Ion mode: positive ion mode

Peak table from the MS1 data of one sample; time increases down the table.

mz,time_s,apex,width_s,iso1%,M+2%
528.286,167,8.1e3,2,97,-
416.200,167,7.8e3,2,41,-
793.434,167,7.0e3,3,35,-
595.961,167,6.9e3,2,103,-
874.462,167,5.9e3,2,85,-
492.648,167,5.8e3,2,-,-
447.474,167,5.4e3,3,-,-
456.238,167,5.2e3,2,54,-
615.557,167,4.5e3,2,-,-
433.484,167,4.4e3,1,-,-
438.488,167,3.9e3,3,-,-
248.223,167,1.5e4,3,-,-
447.225,167,5.8e3,2,-,-
442.924,167,5.6e3,2,-,-
441.791,167,5.2e3,2,-,-
882.563,167,6.7e3,2,44,-
663.880,167,4.0e3,2,-,-
481.495,168,1.1e4,2,55,-
328.223,168,7.7e3,3,20,-
441.786,168,5.8e3,3,-,-
579.157,168,4.3e3,3,71,-
481.746,168,1.1e4,2,-,-
609.817,168,6.0e3,3,91,-
555.362,168,4.8e3,2,32,-
609.294,168,4.2e3,3,-,-
443.267,168,8.0e3,3,62,-
478.267,169,5.6e3,3,52,-
548.282,169,4.8e3,3,32,-
430.232,169,4.2e3,3,-,-
866.951,169,2.3e4,2,95,-
429.479,169,2.2e4,3,53,-
590.955,169,2.2e4,3,99,-
429.729,169,2.1e4,3,-,-
469.258,169,1.9e4,2,50,-
443.468,169,1.6e4,2,47,-
443.718,169,1.4e4,2,-,-
434.733,169,1.1e4,2,-,-
585.632,169,1.0e4,2,108,-
603.599,169,7.1e3,2,89,-
398.702,169,6.6e3,3,60,-
